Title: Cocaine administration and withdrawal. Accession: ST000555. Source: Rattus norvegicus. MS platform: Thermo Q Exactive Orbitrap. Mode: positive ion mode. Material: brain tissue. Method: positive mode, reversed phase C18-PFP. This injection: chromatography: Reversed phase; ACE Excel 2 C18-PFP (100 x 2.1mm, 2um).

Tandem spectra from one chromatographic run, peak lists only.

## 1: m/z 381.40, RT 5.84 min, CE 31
# M/Z	rel_int %
163.23	7
165.04	6
166.98	6
227.34	5
238.20	7
239.36	7
250.18	7
274.34	6
274.95	5
279.22	8
283.32	7
291.27	5
298.50	10
305.33	13
306.45	6
307.34	12
317.10	5
317.71	8
321.11	22
325.09	7
335.15	10
339.12	71
340.05	10
344.11	5
348.33	100
349.21	55
350.32	6
351.28	5
352.28	6
353.24	10
358.16	5
362.18	10
363.37	47
365.16	17
366.51	9
375.10	17

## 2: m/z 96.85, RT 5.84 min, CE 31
# M/Z	rel_int %
55.07	100
69.34	60

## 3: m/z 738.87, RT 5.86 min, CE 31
# M/Z	rel_int %
335.33	13
336.36	14
351.72	21
353.26	65
354.17	15
369.04	24
441.43	14
473.07	39
564.44	12
565.64	12
569.37	20
579.63	12
581.36	13
597.50	84
607.31	17
619.36	11
637.47	18
649.32	34
662.09	15
667.59	20
674.13	30
675.41	11
677.56	38
678.49	11
679.43	14
702.82	13
705.50	74
706.71	37
707.40	18
708.08	21
710.09	15
719.48	100
720.55	61
721.39	30
737.29	23
738.93	14

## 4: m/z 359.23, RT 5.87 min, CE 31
# M/Z	rel_int %
341.31	100

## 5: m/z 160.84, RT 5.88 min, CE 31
# M/Z	rel_int %
116.99	4
128.02	6
129.04	100
143.11	5

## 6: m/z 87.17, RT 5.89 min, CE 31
# M/Z	rel_int %
55.14	100
57.14	11
69.16	57

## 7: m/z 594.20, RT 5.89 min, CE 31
# M/Z	rel_int %
309.42	100
310.47	20
311.51	7
321.33	14
322.18	15
323.16	16
324.25	13
325.13	8
327.20	15
337.48	16
348.58	7
351.23	8
426.25	5
461.27	5
469.45	9
496.55	5
509.37	5
532.75	14
535.02	6
537.56	8
543.77	10
549.12	23
550.23	5
552.75	5
555.06	18
559.03	6
560.30	17
561.38	72
562.44	19
565.28	6
574.59	8
575.40	35
576.59	18
577.67	18
580.08	5
581.59	6

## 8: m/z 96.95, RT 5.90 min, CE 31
# M/Z	rel_int %
55.09	100
68.85	12
79.24	41

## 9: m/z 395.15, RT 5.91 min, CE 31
# M/Z	rel_int %
153.03	100
264.73	35

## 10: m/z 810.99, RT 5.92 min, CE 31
# M/Z	rel_int %
417.28	100

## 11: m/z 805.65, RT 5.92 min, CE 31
# M/Z	rel_int %
304.97	29
341.56	26
412.13	24
436.49	35
563.47	29
576.56	25
604.68	26
608.19	38
619.76	42
623.39	24
659.45	23
680.75	41
690.41	26
692.70	32
717.69	55
721.09	33
738.32	24
744.63	45
745.29	76
746.31	29
754.00	51
758.26	36
763.99	41
771.35	31
772.27	70
772.99	39
774.88	79
776.61	48
778.63	34
786.26	92
787.26	52
788.53	100
790.75	41
797.36	26
803.77	29
805.66	74

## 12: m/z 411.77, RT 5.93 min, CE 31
# M/Z	rel_int %
205.30	9
217.34	12
221.29	9
266.95	11
271.19	8
272.54	7
284.30	12
285.08	13
297.57	9
308.67	7
309.40	13
316.27	7
325.36	11
326.97	8
332.16	10
335.07	15
336.36	13
337.23	10
350.93	24
352.92	50
355.20	22
357.01	7
369.09	22
370.98	37
376.28	18
378.75	23
379.36	75
380.62	26
381.30	9
382.84	73
384.86	100
392.81	17
395.46	8
396.44	7
399.04	8
402.90	20
